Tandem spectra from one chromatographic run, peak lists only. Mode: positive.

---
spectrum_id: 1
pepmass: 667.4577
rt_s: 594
mzs: [81.0303, 87.0439, 99.0778, 101.0982, 115.0734, 117.0908, 157.1036, 157.1249, 175.1335, 186.1248, 215.1436, 233.1748, 247.8310, 248.1684, 267.1771, 305.8687, 325.1969, 325.2206, 351.2249, 365.1324, 380.2452, 438.2919, 447.2966, 511.4160, 621.4175, 660.4512, 665.1384, 665.4785, 665.7010, 665.8046, 667.4562]
intensities: [37, 34, 28, 26, 30, 102, 32, 30, 48, 29, 39, 29, 53, 32, 47, 36, 34, 49, 34, 95, 26, 48, 34, 27, 45, 28, 30, 47, 27, 74, 999]

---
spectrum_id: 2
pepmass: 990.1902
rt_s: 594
mzs: [99.0803, 175.1328, 337.1058, 371.2412, 389.2505, 447.2924, 488.3579, 504.3245, 506.3417, 563.3831, 619.4067, 621.4282, 677.4417, 679.4691, 680.4615, 735.4816, 737.5083, 795.5395, 853.5818, 902.6074, 911.6123, 959.6589, 960.6657, 961.1763, 961.6874, 969.6692, 985.7462, 986.1947, 986.6995, 986.7560, 987.2136, 987.7129, 988.2031, 988.5875, 988.6818, 990.1923]
intensities: [37, 36, 23, 22, 33, 24, 20, 22, 28, 21, 37, 36, 23, 31, 40, 25, 43, 62, 27, 20, 26, 27, 69, 34, 27, 29, 41, 49, 55, 39, 198, 144, 104, 45, 456, 999]

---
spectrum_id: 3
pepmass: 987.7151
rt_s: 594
mzs: [115.0792, 117.0928, 135.1059, 157.1223, 158.1273, 175.1346, 233.1736, 446.2776, 447.2910, 448.2999, 503.3224, 505.3496, 506.3499, 561.3633, 563.3793, 621.4213, 679.4608, 737.5009, 793.5350, 795.5323, 795.5702, 851.5708, 853.5667, 853.6043, 911.6313, 912.6386, 961.1840, 984.6765, 984.7426, 984.8097, 985.2700, 985.6203, 985.6850, 985.7391, 986.2019, 987.7009]
intensities: [264, 218, 143, 158, 125, 182, 195, 171, 208, 130, 162, 125, 203, 134, 179, 294, 285, 167, 156, 162, 132, 147, 136, 156, 212, 149, 156, 134, 134, 186, 153, 160, 145, 164, 422, 999]

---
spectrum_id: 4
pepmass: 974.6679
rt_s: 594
mzs: [81.0318, 87.0439, 115.0751, 117.0895, 157.1221, 159.1375, 175.1349, 215.1416, 290.7237, 291.2151, 357.7868, 360.2224, 445.2784, 505.3344, 563.3722, 591.3786, 621.4188, 737.5046, 738.5232, 795.5376, 823.5404, 851.5645, 853.5950, 909.6206, 911.6333, 922.6519, 951.6739, 952.1731, 970.6510, 970.6954, 971.6161, 971.6803, 972.1815, 972.6990, 973.0807, 974.6692]
intensities: [88, 99, 92, 106, 114, 52, 64, 64, 59, 52, 53, 53, 57, 55, 86, 77, 74, 67, 65, 62, 66, 55, 53, 52, 68, 60, 117, 65, 65, 112, 59, 195, 294, 179, 76, 999]

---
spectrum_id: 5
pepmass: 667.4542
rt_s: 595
mzs: [81.0323, 87.0444, 99.0797, 115.0758, 157.1204, 175.1333, 186.1188, 215.1476, 233.1734, 244.1622, 273.1880, 305.8714, 325.2165, 380.2520, 389.2549, 409.2681, 447.2874, 467.3080, 505.3400, 525.3511, 563.3794, 621.4143, 648.4376, 660.4616, 664.4747, 665.4769, 665.8007, 667.4567]
intensities: [25, 27, 22, 19, 23, 37, 22, 19, 28, 27, 28, 29, 54, 23, 19, 22, 34, 27, 23, 29, 18, 31, 19, 33, 18, 21, 54, 999]

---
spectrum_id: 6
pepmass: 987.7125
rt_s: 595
mzs: [117.0907, 157.1240, 159.1390, 175.1308, 186.1252, 233.1744, 331.2092, 337.1104, 372.2485, 429.2831, 447.2911, 503.3220, 505.3324, 507.3376, 561.3609, 563.3732, 621.4225, 679.4583, 680.4590, 737.5014, 738.5090, 795.5363, 796.5480, 853.5876, 854.5920, 911.6442, 960.6722, 980.1948, 983.6905, 984.7434, 985.1326, 985.7310, 986.2121, 987.7045]
intensities: [285, 168, 118, 176, 133, 142, 150, 340, 161, 135, 222, 115, 263, 155, 117, 139, 263, 194, 187, 292, 133, 272, 166, 276, 222, 181, 117, 105, 242, 196, 124, 246, 281, 999]

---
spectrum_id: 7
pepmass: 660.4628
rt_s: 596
mzs: [87.0427, 99.0800, 108.0851, 115.0754, 117.0907, 175.1340, 186.1280, 244.1676, 247.1655, 247.8348, 267.1746, 273.1927, 311.2153, 313.2014, 345.2390, 379.7384, 380.2491, 387.2412, 389.2543, 409.2703, 409.7656, 437.2768, 438.2969, 445.2747, 466.2952, 467.3139, 467.8120, 496.8327, 561.3626, 563.3749, 619.4011, 657.4467, 657.7775, 658.1107, 658.4373, 658.5388]
intensities: [107, 210, 182, 175, 334, 341, 160, 151, 123, 138, 107, 133, 112, 190, 138, 109, 114, 146, 179, 275, 135, 125, 142, 147, 127, 133, 135, 125, 114, 273, 111, 999, 553, 315, 265, 109]

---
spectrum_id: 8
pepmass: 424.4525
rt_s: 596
mzs: [152.9897, 191.0017, 203.0208, 226.9491, 228.2360, 241.1972, 242.2814, 285.8207, 311.2799, 316.8233, 322.1428, 325.2062, 326.9842, 341.2024, 365.1323, 367.1481, 368.9979, 375.9815, 379.8569, 381.2956, 383.9908, 385.1896, 387.1079, 400.6800, 422.2008, 422.2667, 424.4547]
intensities: [25, 48, 30, 34, 30, 31, 36, 33, 25, 25, 31, 25, 37, 30, 118, 31, 39, 39, 44, 37, 30, 58, 28, 33, 31, 58, 999]

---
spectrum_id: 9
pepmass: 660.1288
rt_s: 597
mzs: [81.0323, 87.0426, 99.0800, 101.0956, 108.0858, 117.0897, 175.1328, 186.1248, 215.1466, 233.1728, 244.1631, 247.8344, 248.1709, 267.1819, 273.1852, 284.8765, 286.8626, 302.2113, 313.1972, 380.2450, 387.2453, 389.2472, 438.2907, 438.7875, 447.2948, 496.3327, 503.3233, 504.3326, 505.3369, 563.3661, 621.4166, 657.4449, 657.5383, 657.7726, 658.1094, 658.4425]
intensities: [220, 171, 325, 131, 185, 621, 201, 276, 276, 306, 190, 276, 378, 329, 160, 122, 157, 142, 115, 283, 134, 300, 279, 141, 339, 247, 137, 119, 227, 138, 251, 999, 177, 650, 586, 289]

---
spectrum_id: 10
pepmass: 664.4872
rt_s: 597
mzs: [81.0315, 99.0801, 101.0961, 117.0919, 157.1240, 175.1313, 186.1264, 215.1443, 233.1763, 247.8279, 248.1661, 267.1804, 305.8736, 306.2092, 365.1363, 380.2488, 409.2689, 409.7788, 438.2876, 447.2918, 467.3002, 487.3260, 496.3235, 496.8321, 505.3352, 525.3566, 545.3709, 563.3826, 621.4184, 661.4506]
intensities: [511, 627, 353, 747, 318, 297, 509, 288, 337, 330, 335, 360, 738, 452, 309, 554, 563, 368, 313, 648, 353, 368, 349, 313, 999, 360, 292, 658, 865, 306]

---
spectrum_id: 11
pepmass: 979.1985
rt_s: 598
mzs: [87.0435, 99.0818, 115.0765, 117.0904, 157.1236, 159.1370, 175.1325, 186.1243, 233.1764, 244.1673, 273.1923, 293.2022, 302.2054, 302.7076, 331.2249, 331.7320, 360.2503, 389.2624, 447.2950, 563.3752, 621.4192, 680.4560, 735.4670, 737.5009, 795.5403, 853.5873, 854.5910, 909.6212, 952.6566, 969.6708, 974.6671, 975.1677, 975.6707, 976.1638, 976.6760, 977.6984]
intensities: [123, 69, 80, 217, 102, 71, 88, 100, 116, 64, 128, 60, 86, 64, 87, 67, 47, 69, 84, 55, 56, 50, 49, 80, 90, 97, 53, 58, 56, 60, 301, 999, 660, 190, 230, 47]

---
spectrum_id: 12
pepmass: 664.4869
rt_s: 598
mzs: [81.0297, 99.0810, 115.0743, 117.0907, 157.1020, 175.1327, 186.1207, 215.1492, 233.1732, 244.1679, 247.8299, 248.1642, 267.1765, 305.8715, 306.2068, 325.2231, 331.2075, 380.2428, 389.2520, 409.2654, 438.2891, 447.2943, 467.3058, 467.8106, 496.3338, 505.3394, 525.3474, 563.3770, 621.4155, 661.4604]
intensities: [431, 513, 404, 896, 419, 662, 530, 429, 578, 402, 806, 438, 999, 876, 366, 407, 414, 513, 819, 575, 679, 900, 412, 397, 677, 881, 363, 768, 804, 351]

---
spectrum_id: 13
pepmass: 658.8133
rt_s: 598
mzs: [81.0315, 87.0447, 99.0791, 115.0771, 117.0923, 157.1213, 175.1297, 186.1231, 215.1451, 233.1786, 244.1654, 247.8288, 248.1622, 267.1770, 273.1851, 302.2068, 305.8723, 313.1898, 380.2475, 380.7507, 389.2508, 409.2685, 409.7676, 437.2797, 438.2822, 447.2880, 448.2935, 467.3055, 467.8122, 475.2930, 496.3307, 505.3373, 554.3776, 563.3847, 603.4139, 622.4178]
intensities: [634, 691, 454, 715, 999, 346, 658, 559, 549, 843, 521, 795, 454, 668, 507, 402, 402, 336, 615, 369, 729, 483, 336, 459, 758, 583, 450, 346, 473, 355, 544, 644, 360, 511, 454, 416]

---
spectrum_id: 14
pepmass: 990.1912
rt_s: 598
mzs: [87.0443, 117.0919, 175.1305, 389.2528, 447.2986, 505.3411, 563.3777, 621.4186, 622.4240, 679.4641, 680.4606, 737.5039, 738.5015, 795.5485, 796.5515, 853.5927, 854.5881, 911.6296, 969.6828, 970.6898, 986.1924, 986.6930, 987.2088, 987.7121, 988.2154, 988.6737, 990.1904]
intensities: [17, 18, 8, 7, 10, 14, 23, 23, 9, 24, 9, 20, 8, 12, 16, 21, 9, 13, 13, 7, 24, 23, 149, 164, 105, 132, 999]

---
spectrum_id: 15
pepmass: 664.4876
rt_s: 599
mzs: [81.0307, 99.0804, 115.0748, 117.0915, 157.1245, 175.1345, 186.1211, 215.1468, 233.1772, 244.1672, 247.8318, 248.1647, 267.1791, 273.1878, 286.8596, 302.2060, 305.8718, 380.2453, 389.2534, 409.2687, 409.7676, 429.2789, 438.2888, 447.2943, 467.3110, 496.3320, 496.8314, 505.3384, 563.3823, 621.4193]
intensities: [439, 595, 344, 793, 426, 695, 364, 921, 399, 460, 651, 342, 846, 397, 573, 426, 806, 391, 637, 597, 322, 364, 430, 999, 415, 522, 364, 784, 619, 959]

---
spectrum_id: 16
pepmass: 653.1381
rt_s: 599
mzs: [81.0307, 87.0439, 108.0874, 115.0743, 117.0908, 157.1233, 195.8057, 208.1335, 215.1488, 233.1715, 313.1985, 337.1029, 338.1073, 369.2434, 447.2918]
intensities: [46, 95, 65, 41, 59, 46, 45, 42, 93, 88, 43, 999, 301, 47, 44]

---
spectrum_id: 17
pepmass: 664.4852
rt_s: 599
mzs: [81.0315, 99.0811, 117.0901, 175.1333, 186.1241, 215.1461, 244.1676, 247.8295, 267.1785, 273.1835, 286.8621, 305.8712, 306.2064, 325.2227, 331.2136, 380.2474, 389.2516, 409.2674, 438.2904, 438.7922, 447.2950, 467.3042, 467.8124, 505.3356, 525.3536, 563.3759, 564.3882, 619.4100, 621.4238]
intensities: [485, 336, 961, 642, 499, 458, 380, 546, 544, 319, 356, 435, 324, 375, 417, 403, 719, 486, 567, 308, 710, 363, 316, 999, 319, 563, 346, 392, 780]

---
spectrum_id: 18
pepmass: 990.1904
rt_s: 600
mzs: [87.0440, 117.0892, 157.1248, 175.1317, 233.1754, 331.2095, 389.2462, 447.2982, 505.3338, 563.3795, 621.4221, 679.4608, 737.5027, 738.5045, 795.5474, 853.5891, 854.5893, 911.6336, 912.6285, 966.1670, 969.6673, 986.1920, 986.6887, 987.1151, 987.2097, 987.7106, 988.2151, 988.6684, 990.1911]
intensities: [16, 14, 7, 9, 8, 7, 7, 9, 19, 16, 26, 21, 25, 9, 20, 17, 11, 14, 7, 7, 12, 27, 34, 7, 159, 167, 100, 130, 999]

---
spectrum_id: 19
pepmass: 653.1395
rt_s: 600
mzs: [87.0417, 108.0851, 117.0918, 175.1343, 195.8047, 196.1439, 204.1547, 215.1477, 233.1743, 273.1942, 337.1045, 338.1087, 369.2400, 389.2522, 505.3374, 563.3846]
intensities: [41, 90, 93, 92, 76, 46, 41, 87, 79, 53, 999, 177, 105, 60, 100, 40]

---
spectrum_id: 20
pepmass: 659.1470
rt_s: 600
mzs: [81.0321, 99.0784, 117.0908, 157.1212, 175.1326, 215.1426, 228.8162, 233.1747, 244.1636, 247.8299, 267.1774, 273.1867, 286.8641, 302.2080, 305.8705, 351.2326, 371.2415, 380.2427, 389.2509, 409.2695, 438.2872, 438.7911, 439.2918, 447.2948, 466.3036, 467.3121, 467.8141, 496.3337, 505.3234, 506.3413, 525.3486, 525.8514, 554.3792, 563.3738, 621.4124, 657.4410]
intensities: [380, 354, 999, 356, 356, 325, 178, 398, 200, 589, 482, 185, 195, 356, 398, 175, 221, 283, 294, 676, 659, 370, 183, 724, 202, 550, 188, 221, 240, 228, 209, 263, 204, 439, 277, 334]

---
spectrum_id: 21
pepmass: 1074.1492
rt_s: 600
mzs: [988.6553, 989.1711, 989.6882, 990.0635, 990.1901, 990.6898, 991.1960, 991.6962]
intensities: [92, 194, 999, 45, 909, 484, 189, 171]

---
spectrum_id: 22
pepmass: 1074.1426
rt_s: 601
mzs: [988.6593, 989.0928, 989.1658, 989.6848, 990.1909, 990.6926, 991.1913, 991.6894, 1069.1907]
intensities: [126, 44, 168, 816, 999, 640, 281, 102, 52]

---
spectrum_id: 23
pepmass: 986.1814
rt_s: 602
mzs: [87.0437, 99.0799, 101.0937, 115.0747, 117.0905, 175.1309, 215.1428, 233.1774, 244.1662, 389.2496, 447.2940, 505.3361, 563.3768, 564.3825, 621.4174, 622.4149, 677.4445, 679.4619, 680.4683, 737.5011, 738.5035, 795.5445, 796.5416, 853.5853, 854.5824, 911.6266, 912.6370, 965.6556, 966.1614, 969.6697, 970.6800, 979.2074, 979.7087, 983.7071, 984.2112, 986.1862]
intensities: [277, 195, 135, 131, 420, 282, 145, 186, 133, 347, 353, 487, 529, 234, 603, 207, 146, 552, 253, 856, 240, 637, 180, 438, 228, 391, 218, 186, 291, 258, 195, 216, 134, 379, 252, 999]

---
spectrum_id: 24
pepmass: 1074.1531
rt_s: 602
mzs: [988.6564, 989.1636, 989.6050, 989.6826, 990.1876, 990.6882, 991.1968, 991.7013]
intensities: [136, 115, 85, 999, 869, 527, 219, 60]

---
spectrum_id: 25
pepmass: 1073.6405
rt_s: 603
mzs: [988.6638, 989.1674, 989.6866, 990.1881, 990.6919, 991.1989, 991.7046, 992.1968, 1069.6349]
intensities: [140, 188, 896, 999, 513, 349, 92, 48, 45]

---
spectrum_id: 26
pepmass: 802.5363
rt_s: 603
mzs: [87.0441, 233.0782, 244.1687, 255.1725, 257.1660, 337.1033, 389.2535, 394.7776, 457.2900, 485.2805, 488.2431, 554.3919, 591.3818, 611.4168, 667.4294, 667.7899, 759.5583, 762.2925, 783.8726, 784.1994, 787.2023, 796.5490, 798.7441, 799.0835, 799.2379, 799.5172, 799.6122, 800.0389, 800.5535, 800.8881, 801.0347, 802.5365]
intensities: [279, 76, 138, 71, 76, 74, 83, 74, 71, 82, 83, 105, 80, 69, 111, 65, 76, 78, 73, 100, 74, 67, 69, 63, 143, 100, 272, 92, 303, 459, 65, 999]

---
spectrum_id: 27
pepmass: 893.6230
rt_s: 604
mzs: [87.0430, 233.1716, 274.2164, 279.1761, 329.2100, 332.8253, 354.2173, 365.1334, 371.2425, 429.1595, 467.3148, 539.2474, 563.3798, 575.4462, 583.3898, 587.5522, 613.4140, 656.5549, 671.4711, 711.6520, 722.6268, 724.5504, 730.3663, 752.7193, 776.9481, 779.2398, 814.5198, 841.5774, 841.8997, 842.2473, 891.1536, 891.5757, 891.6416, 893.6240]
intensities: [126, 61, 57, 59, 49, 101, 56, 113, 61, 47, 56, 77, 76, 47, 54, 59, 87, 56, 53, 77, 86, 63, 60, 49, 60, 49, 57, 57, 49, 64, 110, 60, 242, 999]

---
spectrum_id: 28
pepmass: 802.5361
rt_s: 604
mzs: [87.0427, 101.0712, 158.1244, 185.0409, 203.1284, 301.2004, 337.1061, 363.2434, 475.2793, 490.3237, 668.4575, 677.4807, 684.9478, 708.4525, 735.4814, 772.8878, 777.5500, 778.2080, 783.8735, 787.5135, 798.5735, 798.8690, 799.1685, 799.2271, 799.4813, 799.5541, 799.5975, 800.3358, 800.5386, 800.6148, 800.7301, 800.8000, 800.8810, 802.5375]
intensities: [236, 121, 109, 72, 89, 87, 153, 111, 72, 85, 115, 98, 70, 89, 92, 85, 96, 79, 121, 77, 89, 115, 75, 168, 109, 138, 109, 89, 413, 107, 79, 79, 317, 999]

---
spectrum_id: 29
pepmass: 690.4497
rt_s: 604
mzs: [134.9961, 157.1220, 193.0929, 248.1661, 264.1756, 298.2684, 325.2164, 337.1031, 338.1114, 354.8875, 365.1314, 529.4333, 612.9161, 643.4320, 666.4048, 666.7745, 667.4599, 667.7842, 668.1281, 668.4594, 668.8013, 669.1312, 669.4460, 677.5054, 678.6912, 686.4529, 686.6269, 686.7918, 687.1362, 687.4605, 687.6016, 687.8021, 688.1262, 688.4610, 688.5125]
intensities: [92, 124, 124, 103, 95, 90, 82, 92, 92, 90, 84, 100, 84, 100, 87, 90, 788, 999, 780, 469, 148, 150, 82, 100, 90, 148, 82, 348, 493, 345, 166, 390, 224, 132, 277]

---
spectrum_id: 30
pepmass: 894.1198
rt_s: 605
mzs: [101.0671, 157.1237, 203.1390, 233.1726, 302.2078, 319.1912, 337.1003, 363.2159, 365.1603, 366.1386, 429.2974, 539.2311, 591.3660, 613.4072, 662.6102, 675.5522, 680.4760, 699.9802, 707.5482, 723.6219, 724.0617, 724.5491, 737.4626, 783.8646, 814.6029, 815.0962, 830.9496, 841.5582, 841.9333, 890.6404, 891.1496, 891.6461, 892.4077, 892.4955, 892.5914, 894.1205]
intensities: [44, 51, 43, 64, 47, 46, 48, 56, 50, 86, 94, 47, 63, 54, 43, 43, 54, 54, 47, 56, 46, 80, 51, 44, 47, 61, 48, 78, 69, 81, 167, 212, 44, 54, 51, 999]

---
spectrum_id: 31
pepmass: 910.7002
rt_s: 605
mzs: [101.0759, 101.0942, 116.0753, 137.1024, 163.0020, 194.1355, 205.0895, 206.1359, 226.1173, 262.1175, 294.1694, 331.1937, 337.1281, 402.2421, 419.2469, 458.2896, 502.8755, 511.3779, 531.3204, 612.0007, 627.3970, 664.3221, 667.4366, 692.4834, 851.5140, 860.2416, 864.5856, 906.6252, 906.7325, 907.6211, 907.6802, 908.0809, 908.1272, 908.6546, 909.1285, 910.6887]
intensities: [61, 84, 85, 54, 59, 77, 50, 66, 52, 57, 56, 52, 59, 57, 66, 54, 50, 56, 89, 70, 59, 56, 66, 54, 54, 75, 70, 64, 70, 233, 96, 64, 190, 127, 155, 999]

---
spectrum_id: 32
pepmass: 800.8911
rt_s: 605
mzs: [157.1232, 206.0431, 215.1454, 262.1778, 267.1830, 287.1862, 295.1943, 335.2191, 337.0995, 359.9031, 363.1904, 390.9476, 420.9723, 547.3746, 588.3909, 667.4614, 783.5272, 795.5453, 796.6001, 797.4235, 797.5854, 798.0427, 798.5803, 798.8882, 799.2214, 800.8835]
intensities: [234, 197, 223, 260, 239, 526, 202, 393, 303, 197, 202, 250, 213, 197, 244, 223, 244, 356, 255, 229, 808, 197, 266, 282, 409, 999]

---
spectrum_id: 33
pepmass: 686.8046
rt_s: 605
mzs: [101.0710, 117.0943, 157.1022, 157.1207, 175.1343, 266.8402, 287.1933, 291.2266, 305.2070, 365.1369, 403.2517, 450.3579, 667.4562, 667.7913, 668.1251, 668.4635, 679.4659, 679.8203, 683.4576, 683.5190, 684.4981, 684.8024, 685.1411, 685.1876, 686.8025]
intensities: [91, 74, 59, 68, 97, 90, 68, 43, 50, 47, 107, 48, 357, 488, 175, 152, 50, 44, 65, 119, 137, 52, 50, 42, 999]

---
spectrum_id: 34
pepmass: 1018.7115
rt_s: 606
mzs: [81.0292, 258.1672, 327.1990, 337.1020, 411.3751, 499.4203, 533.3207, 555.4381, 563.3668, 564.3785, 619.4000, 639.5096, 685.4541, 739.5997, 851.5301, 853.5912, 974.7512, 982.1651, 986.8517, 989.1600, 989.6884, 990.1856, 990.6964, 991.1892, 991.9057, 1012.9664, 1014.1832, 1014.7527, 1015.1198, 1015.1942, 1015.7237, 1016.0431, 1016.2130, 1016.3784, 1016.7296, 1018.7042]
intensities: [53, 44, 40, 73, 65, 47, 42, 49, 42, 49, 43, 52, 70, 60, 48, 42, 43, 55, 50, 87, 421, 551, 414, 122, 44, 42, 49, 78, 49, 78, 152, 112, 120, 47, 180, 999]

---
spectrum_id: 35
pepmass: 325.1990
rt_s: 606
mzs: [90.9753, 107.9682, 117.9590, 158.9620, 167.9992, 185.8826, 186.2205, 190.9050, 228.8977, 233.8982, 235.8889, 238.8877, 243.8934, 245.8795, 252.9120, 261.8659, 261.8899, 323.1383, 323.1865, 325.2007]
intensities: [114, 36, 22, 78, 18, 26, 20, 19, 21, 18, 19, 31, 23, 23, 28, 18, 51, 21, 24, 999]

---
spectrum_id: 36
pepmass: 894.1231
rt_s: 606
mzs: [87.0451, 99.0800, 117.0893, 175.0168, 175.1272, 200.1282, 204.1219, 233.1734, 331.1912, 337.1043, 338.1089, 365.1326, 524.4680, 527.3640, 539.2424, 540.2336, 554.3087, 566.4525, 605.0486, 613.3992, 615.4153, 631.4854, 783.9245, 814.5291, 823.5267, 838.6353, 841.5808, 842.2792, 890.6870, 891.0217, 891.1595, 891.6120, 891.6552, 892.1523, 894.1252]
intensities: [84, 77, 68, 49, 54, 42, 45, 56, 51, 101, 64, 96, 46, 49, 46, 60, 50, 46, 47, 91, 45, 46, 66, 43, 49, 51, 54, 64, 55, 45, 81, 100, 175, 87, 999]

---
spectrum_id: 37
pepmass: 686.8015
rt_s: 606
mzs: [81.0298, 99.0827, 115.0773, 117.0919, 175.1336, 186.1250, 215.1461, 235.1623, 244.1626, 248.1706, 267.1787, 305.8742, 337.1100, 409.2712, 447.3022, 505.3369, 667.4550, 667.6984, 667.7956, 668.1353, 668.4614, 677.4476, 683.5287, 684.4730, 684.8217, 685.1451, 686.8044]
intensities: [98, 69, 77, 101, 64, 127, 74, 65, 55, 53, 69, 89, 87, 51, 68, 56, 294, 56, 293, 62, 61, 73, 106, 99, 83, 231, 999]

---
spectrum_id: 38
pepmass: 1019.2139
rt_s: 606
mzs: [87.0416, 91.0555, 117.0904, 163.0042, 196.1808, 253.1118, 273.1828, 337.1070, 563.3741, 667.4778, 667.7985, 677.4487, 680.4752, 795.5441, 850.0649, 851.5181, 911.6345, 988.6686, 989.6860, 990.1908, 990.6877, 991.1957, 994.6790, 995.1661, 995.6854, 1014.6687, 1015.0096, 1015.2292, 1015.6376, 1015.7214, 1016.2448, 1016.7510, 1017.1535, 1017.2274, 1017.6972, 1019.2087]
intensities: [120, 38, 54, 37, 37, 38, 46, 101, 43, 40, 49, 44, 49, 40, 43, 66, 40, 68, 303, 450, 248, 95, 57, 72, 42, 66, 41, 88, 40, 145, 149, 169, 40, 184, 837, 999]

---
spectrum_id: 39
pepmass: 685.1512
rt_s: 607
mzs: [81.0331, 99.0769, 115.0769, 117.0902, 157.1237, 175.1330, 214.1387, 233.1709, 273.1946, 331.2134, 343.8887, 344.8995, 387.2433, 466.8126, 487.3206, 561.3540, 603.4180, 627.4891, 667.4543, 667.7841, 668.1197, 668.4714, 672.4955, 681.5079, 681.5500, 682.4508, 682.5521, 683.6415, 685.1417]
intensities: [527, 516, 867, 680, 856, 549, 527, 604, 999, 439, 944, 582, 582, 571, 615, 549, 439, 604, 702, 658, 592, 625, 483, 450, 604, 516, 538, 450, 658]

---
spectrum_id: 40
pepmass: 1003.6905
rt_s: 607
mzs: [115.0795, 117.0921, 175.1292, 186.1271, 269.1245, 337.1043, 338.1076, 354.2444, 367.2026, 417.2438, 429.2785, 447.2980, 464.7037, 621.4143, 679.4965, 685.4372, 686.4659, 737.5070, 780.5936, 803.8839, 837.5739, 851.5577, 911.6462, 952.5448, 980.6714, 981.1928, 991.4406, 999.7161, 999.7858, 1000.2032, 1000.5849, 1000.7615, 1001.1877, 1001.7093, 1001.7792, 1003.6758]
intensities: [73, 109, 68, 94, 52, 491, 165, 62, 79, 110, 120, 55, 53, 94, 71, 105, 71, 58, 60, 53, 79, 70, 57, 57, 97, 112, 57, 112, 86, 88, 57, 122, 84, 159, 99, 999]

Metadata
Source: Homo sapiens
Acquired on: maXis
Material: feces
Dataset: Danone fermentation study
Tags: fecal, fermentation, fermented foods
